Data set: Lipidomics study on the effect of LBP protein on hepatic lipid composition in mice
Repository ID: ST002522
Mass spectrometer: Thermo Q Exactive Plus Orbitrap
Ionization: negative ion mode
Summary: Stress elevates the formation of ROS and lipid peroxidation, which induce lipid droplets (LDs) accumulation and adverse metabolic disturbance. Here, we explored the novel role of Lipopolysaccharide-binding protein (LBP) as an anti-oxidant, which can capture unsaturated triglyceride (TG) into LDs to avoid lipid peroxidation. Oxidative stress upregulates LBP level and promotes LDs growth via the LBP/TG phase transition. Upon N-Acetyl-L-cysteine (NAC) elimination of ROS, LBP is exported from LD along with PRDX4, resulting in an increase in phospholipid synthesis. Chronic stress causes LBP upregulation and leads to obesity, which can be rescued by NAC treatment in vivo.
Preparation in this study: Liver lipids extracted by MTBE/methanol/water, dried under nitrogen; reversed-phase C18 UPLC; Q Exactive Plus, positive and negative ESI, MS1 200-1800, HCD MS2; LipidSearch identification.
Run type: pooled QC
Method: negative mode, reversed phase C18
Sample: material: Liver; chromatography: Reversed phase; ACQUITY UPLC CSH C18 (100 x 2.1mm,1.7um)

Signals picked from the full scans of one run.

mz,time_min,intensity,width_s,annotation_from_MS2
1534.076,10.56,2.0e7,6,
301.543,10.56,1.6e6,5,
792.550,10.58,1.5e7,7,PE 40:5; C45H80NO8P [M-H]-
834.522,10.60,6.1e6,12,
915.591,10.62,1.1e6,7,PI 40:3; C49H89O13P [M-H]-
880.602,10.65,1.1e7,5,
1480.880,10.65,2.1e6,5,
924.590,10.67,4.1e6,7,C48H88NNaO12P-
856.602,10.69,9.8e7,7,PC 38:3; C46H86NO8P [M+HCOO]-
1669.210,10.69,1.2e6,5,
214.150,10.69,1.1e6,7,
789.609,10.69,1.1e6,7,SM 37:1;O2; C42H85N2O6P [M+HCOO]-
1454.865,10.71,4.6e6,7,
1554.137,10.71,1.5e6,7,
742.535,10.74,1.8e8,7,
774.540,10.74,1.6e7,7,C45H77NO7P-
818.588,10.74,5.8e6,8,
810.522,10.76,5.6e6,9,
1486.077,10.76,2.6e6,7,
750.540,10.78,1.2e7,7,
868.602,10.78,6.1e6,7,PC 39:4; C47H86NO8P [M+HCOO]-
804.548,10.78,4.2e6,5,
764.577,10.78,3.4e6,8,
584.523,10.78,3.4e6,8,
666.429,10.78,1.1e6,5,
790.593,10.82,6.4e6,7,
1099.266,10.87,3.7e6,6,
223.026,10.87,2.0e6,6,
239.058,10.87,1.8e6,6,
834.523,10.87,1.2e6,12,PS 40:6; C46H78NO10P [M-H]-
265.146,10.89,1.7e6,12,
804.572,10.89,1.4e6,23,
780.551,10.92,1.2e7,7,
840.608,10.92,2.4e6,6,C46H86NO7P [M+HCOO]-
848.538,10.92,1.6e6,7,
628.549,10.92,1.2e6,7,C37H74NO6-
776.555,10.94,5.0e6,12,C45H79NO7P-
752.556,10.94,2.8e6,7,
860.538,10.96,2.4e6,7,
596.523,10.96,1.7e6,7,C36H70NO5-
563.501,10.96,1.2e6,10,C36H67O4-
792.551,10.98,2.5e7,7,
844.603,10.98,1.1e7,7,PC 37:2; C45H86NO8P [M+HCOO]-
912.590,10.98,1.2e6,7,C47H88NNaO12P-
882.618,11.01,6.4e6,7,
906.618,11.01,5.1e6,7,PC 42:6; C50H88NO8P [M+HCOO]-
768.550,11.03,5.9e7,7,
836.538,11.03,5.3e6,7,C44H80NNaO10P-
904.525,11.03,1.1e6,7,
856.602,11.05,5.7e6,7,PC 38:3; C46H86NO8P [M+HCOO]-
730.536,11.08,2.1e6,10,PE 35:1; C40H78NO8P [M-H]-
750.540,11.10,5.2e7,7,C43H77NO7P-
700.525,11.10,5.0e6,7,C39H76NO7P [M-H]-
818.528,11.10,4.4e6,7,C44H78NNaO9P-
886.512,11.10,1.0e6,7,
780.550,11.12,2.1e7,7,
776.556,11.12,6.0e6,7,C45H79NO7P-
848.538,11.12,2.1e6,8,
756.551,11.12,1.4e6,8,PE 37:2; C42H80NO8P [M-H]-
816.608,11.12,1.1e6,7,C44H86NO7P [M+HCOO]-
806.587,11.21,2.4e7,7,
874.574,11.21,3.0e6,7,
829.640,11.24,1.1e7,7,SM 40:2;O2; C45H89N2O6P [M+HCOO]-
1468.880,11.24,1.4e6,7,
897.627,11.24,1.2e6,6,C47H91N2NaO10P-
871.614,11.26,1.6e6,8,
702.540,11.26,1.4e6,7,C39H78NO7P [M-H]-
870.618,11.26,1.1e6,7,PC 39:3; C47H88NO8P [M+HCOO]-
803.624,11.28,1.7e7,7,SM 38:1;O2; C43H87N2O6P [M+HCOO]-
1185.728,11.28,4.7e6,10,
832.602,11.30,1.0e8,8,
900.589,11.30,5.1e6,11,
752.555,11.30,4.4e6,7,
1620.204,11.30,1.4e6,5,
778.570,11.30,1.3e6,8,C45H82NO7P [M-H]-
208.150,11.30,1.2e6,8,
726.540,11.33,4.2e6,7,C41H78NO7P [M-H]-
756.550,11.33,3.5e6,7,PE 37:2; C42H80NO8P [M-H]-
794.566,11.35,1.8e7,7,
882.618,11.35,9.2e6,7,PC 40:4; C48H88NO8P [M+HCOO]-
818.566,11.35,6.9e6,6,
862.553,11.37,1.0e6,7,
855.655,11.40,1.1e7,7,C47H91N2O6P [M+HCOO]-
768.550,11.40,5.7e6,7,PE 38:3; C43H80NO8P [M-H]-
923.643,11.40,1.3e6,7,
829.640,11.44,9.1e6,7,
897.627,11.44,1.5e6,7,
728.556,11.51,4.1e6,7,
884.634,11.51,1.6e6,8,PC 40:3; C48H90NO8P [M+HCOO]-
681.509,11.51,9.9e5,8,
776.556,11.53,4.5e6,6,C45H80NO7P [M-H]-
265.146,11.53,2.8e6,14,
610.538,11.56,3.4e7,7,C37H72NO5-
858.618,11.56,2.3e7,8,PC 38:2; C46H88NO8P [M+HCOO]-
718.535,11.56,4.9e6,6,
926.606,11.56,2.4e6,8,C48H90NNaO12P-
293.174,11.56,1.1e6,18,C17H25O4-
600.510,11.58,6.6e6,7,
692.445,11.58,2.9e6,8,
627.529,11.58,1.8e6,7,
